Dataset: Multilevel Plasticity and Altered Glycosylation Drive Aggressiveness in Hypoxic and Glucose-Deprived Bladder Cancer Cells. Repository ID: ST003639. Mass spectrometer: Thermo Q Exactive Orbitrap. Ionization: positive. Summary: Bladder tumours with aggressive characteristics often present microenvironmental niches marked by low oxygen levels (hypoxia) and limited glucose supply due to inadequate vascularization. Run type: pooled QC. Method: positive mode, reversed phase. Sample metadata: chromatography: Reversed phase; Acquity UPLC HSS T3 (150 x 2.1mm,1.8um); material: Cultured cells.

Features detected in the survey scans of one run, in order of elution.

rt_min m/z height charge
15.55 111.039 1.1e6 -
15.55 214.917 1.1e6 -
15.55 311.946 9.6e5 -
15.55 112.979 8.2e5 -
15.55 122.547 7.9e5 -
15.55 297.880 6.2e5 -
15.55 298.877 6.0e5 -
15.55 184.986 5.7e5 -
15.55 115.964 5.6e5 -
15.55 338.907 4.4e5 -
15.55 366.865 4.3e5 -
15.55 110.023 3.7e5 -
15.55 164.067 3.6e5 -
15.57 153.993 4.0e6 1
15.57 109.522 3.7e6 -
15.57 111.021 1.1e6 -
15.57 139.988 1.0e6 -
15.57 156.991 6.0e5 -
15.57 141.983 4.1e5 -
15.57 112.018 4.0e5 -
15.57 339.903 3.7e5 -
15.59 312.943 8.2e5 -
15.59 124.041 5.5e5 -
15.59 91.028 4.6e5 -
15.59 147.031 4.2e5 -
15.59 157.083 3.6e5 -
15.62 81.521 5.9e6 -
15.62 123.041 4.3e6 1
15.62 271.916 2.2e6 -
15.62 94.046 2.1e6 -
15.62 301.141 1.9e6 1
15.62 89.009 1.3e6 -
15.62 110.522 9.7e5 -
15.62 82.014 6.0e5 -
15.62 190.979 4.3e5 -
15.62 317.115 4.0e5 -
15.62 121.958 4.0e5 -
15.62 82.023 3.8e5 -
15.64 110.020 1.2e7 -
15.64 144.982 5.1e6 1
15.64 109.023 7.6e5 -
15.64 178.991 5.1e5 -
15.64 125.964 4.8e5 -
15.64 205.972 4.5e5 -
15.64 203.223 4.4e5 -
15.64 300.920 4.1e5 -
15.64 146.165 3.7e5 -
15.66 145.035 5.5e6 1
15.66 166.971 1.6e6 -
15.66 152.995 1.3e6 -
15.66 140.951 5.8e5 -
15.66 165.983 5.6e5 -
15.66 99.014 4.0e5 -
15.66 90.009 3.6e5 -
15.68 154.990 2.0e7 1
15.68 194.966 4.9e6 1
15.68 222.961 9.3e5 -
15.70 171.993 1.6e6 -
15.70 203.976 1.2e6 -
15.70 162.071 6.1e5 -
15.70 215.993 4.2e5 -
15.72 143.040 4.1e7 1
15.72 219.948 1.7e6 -
15.74 102.013 1.1e7 1
15.74 231.971 1.4e6 -
15.74 144.024 1.0e6 -
15.74 246.946 6.7e5 -
15.76 247.943 3.1e6 1
15.78 138.995 7.3e5 -
15.78 147.034 4.0e5 -
15.82 109.023 5.7e5 -
15.82 172.956 4.1e5 -
15.84 158.003 1.4e6 -
15.84 155.991 4.8e5 -
15.89 99.014 5.8e5 -
15.89 88.510 4.4e5 -
15.91 246.935 7.5e5 -
15.91 90.009 4.9e5 -
15.93 89.507 7.3e6 -
15.95 171.993 1.4e7 1
15.95 169.977 3.8e6 -
15.95 111.985 9.2e5 -
15.95 214.040 5.0e5 -
15.95 299.912 3.6e5 -
15.97 195.925 6.2e5 -
15.99 199.988 7.6e5 -
15.99 149.956 4.6e5 -
16.01 169.998 9.1e5 -
16.01 172.996 5.4e5 -
16.03 275.889 1.2e6 -
16.13 148.977 7.9e6 -
16.26 141.959 1.2e7 -
16.51 79.022 3.7e6 -
16.66 148.977 5.9e6 -
16.75 141.959 1.3e7 -
16.88 79.022 3.6e6 -
17.03 141.959 1.2e7 -
17.05 79.022 3.6e6 -
17.43 148.977 4.6e6 -
